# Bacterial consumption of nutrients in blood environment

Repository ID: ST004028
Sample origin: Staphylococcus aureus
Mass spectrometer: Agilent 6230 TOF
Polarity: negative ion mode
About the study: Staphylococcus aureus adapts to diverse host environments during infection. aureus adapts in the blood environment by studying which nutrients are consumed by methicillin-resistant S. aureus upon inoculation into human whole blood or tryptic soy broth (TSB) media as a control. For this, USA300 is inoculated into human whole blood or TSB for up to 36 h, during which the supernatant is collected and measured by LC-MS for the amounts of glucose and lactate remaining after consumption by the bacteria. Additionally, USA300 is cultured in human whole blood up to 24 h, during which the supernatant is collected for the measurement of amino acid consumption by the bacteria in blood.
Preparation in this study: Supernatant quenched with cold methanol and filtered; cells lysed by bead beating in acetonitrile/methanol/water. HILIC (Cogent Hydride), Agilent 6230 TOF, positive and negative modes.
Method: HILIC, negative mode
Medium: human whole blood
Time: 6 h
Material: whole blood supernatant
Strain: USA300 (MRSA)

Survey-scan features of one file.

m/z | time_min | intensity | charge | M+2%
515.365 | 1.00 | 3.6e4 | - | -
178.898 | 1.01 | 2.1e5 | - | -
176.900 | 1.01 | 2.0e5 | - | -
289.994 | 1.01 | 1.4e5 | - | -
287.995 | 1.01 | 6.7e4 | - | -
246.043 | 1.01 | 6.0e4 | - | -
329.151 | 1.03 | 7.7e5 | 1 | 38
373.101 | 1.03 | 5.2e5 | 1 | 101
218.964 | 1.03 | 1.2e5 | - | -
293.172 | 1.03 | 9.8e4 | - | -
241.756 | 1.03 | 8.7e4 | - | -
174.838 | 1.03 | 8.2e4 | - | -
172.841 | 1.03 | 7.6e4 | - | -
269.136 | 1.03 | 7.2e4 | - | -
253.141 | 1.03 | 4.9e4 | - | -
220.961 | 1.03 | 4.9e4 | - | -
275.035 | 1.05 | 1.6e5 | - | -
222.764 | 1.05 | 8.9e4 | - | -
163.038 | 1.05 | 8.8e4 | - | -
224.761 | 1.05 | 6.8e4 | - | -
615.326 | 1.05 | 4.6e4 | - | -
239.758 | 1.05 | 4.5e4 | - | -
276.035 | 1.05 | 4.4e4 | - | -
507.359 | 1.05 | 3.6e4 | - | -
220.768 | 1.05 | 3.6e4 | - | -
183.041 | 1.06 | 1.1e5 | - | -
258.096 | 1.06 | 8.2e4 | - | -
338.025 | 1.06 | 4.8e4 | - | -
173.007 | 1.08 | 7.8e6 | 1 | -
165.053 | 1.08 | 8.1e5 | 1 | -
129.018 | 1.08 | 7.0e5 | 1 | -
201.031 | 1.08 | 7.0e5 | - | -
85.029 | 1.08 | 3.4e5 | - | -
203.028 | 1.08 | 2.8e5 | - | -
244.079 | 1.08 | 1.6e5 | - | -
244.981 | 1.08 | 1.4e5 | - | -
246.980 | 1.08 | 1.4e5 | - | -
202.037 | 1.08 | 1.0e5 | - | -
302.013 | 1.08 | 7.8e4 | 1 | -
262.973 | 1.08 | 7.8e4 | - | -
326.008 | 1.08 | 6.8e4 | - | -
365.205 | 1.08 | 6.7e4 | - | -
324.011 | 1.08 | 6.0e4 | - | -
280.059 | 1.08 | 5.2e4 | - | -
160.840 | 1.08 | 5.1e4 | - | -
171.062 | 1.08 | 4.8e4 | - | -
162.837 | 1.08 | 4.6e4 | - | -
115.034 | 1.08 | 4.2e4 | - | -
242.032 | 1.08 | 3.7e4 | - | -
131.070 | 1.10 | 9.0e5 | 1 | -
167.047 | 1.10 | 8.9e5 | 1 | 38
395.046 | 1.10 | 2.6e5 | - | -
397.043 | 1.10 | 2.6e5 | - | -
217.027 | 1.10 | 1.5e5 | - | -
229.052 | 1.10 | 8.4e4 | - | -
219.020 | 1.10 | 7.1e4 | - | -
268.737 | 1.10 | 5.2e4 | - | -
224.939 | 1.10 | 4.4e4 | - | -
332.149 | 1.10 | 4.3e4 | - | -
288.106 | 1.10 | 4.2e4 | - | -
247.042 | 1.10 | 3.6e4 | - | -
315.118 | 1.11 | 7.6e5 | 1 | -
145.013 | 1.11 | 6.7e5 | 1 | -
153.026 | 1.11 | 2.1e5 | - | -
178.815 | 1.11 | 1.2e5 | - | -
184.942 | 1.11 | 1.1e5 | - | -
214.025 | 1.11 | 1.1e5 | - | -
186.941 | 1.11 | 8.5e4 | - | -
178.048 | 1.11 | 7.3e4 | - | -
114.999 | 1.11 | 7.1e4 | - | -
507.224 | 1.11 | 6.7e4 | - | -
180.813 | 1.11 | 6.0e4 | - | -
101.023 | 1.11 | 4.8e4 | - | -
184.999 | 1.11 | 4.7e4 | - | -
117.018 | 1.13 | 4.1e6 | 1 | -
103.003 | 1.13 | 7.2e5 | 1 | -
181.048 | 1.13 | 2.1e5 | - | -
73.029 | 1.13 | 2.1e5 | - | -
198.942 | 1.13 | 1.8e5 | - | -
196.944 | 1.13 | 1.8e5 | - | -
180.016 | 1.13 | 5.9e4 | - | -
99.007 | 1.13 | 5.3e4 | - | -
161.044 | 1.15 | 4.3e5 | - | -
238.084 | 1.15 | 9.5e4 | - | -
111.007 | 1.16 | 9.4e4 | - | -
266.738 | 1.16 | 5.3e4 | - | -
448.305 | 1.16 | 5.1e4 | 1 | -
147.030 | 1.18 | 1.0e6 | 1 | -
133.012 | 1.18 | 5.0e5 | 1 | -
241.010 | 1.18 | 2.0e5 | - | -
347.144 | 1.18 | 9.8e4 | - | -
185.041 | 1.18 | 8.2e4 | - | -
202.094 | 1.20 | 1.2e5 | - | -
243.009 | 1.20 | 8.1e4 | - | -
205.032 | 1.20 | 7.6e4 | - | -
190.051 | 1.20 | 4.6e4 | - | -
180.992 | 1.20 | 4.3e4 | - | -
219.023 | 1.20 | 3.8e4 | - | -
128.001 | 1.20 | 3.6e4 | - | -
175.024 | 1.21 | 1.1e6 | 1 | -
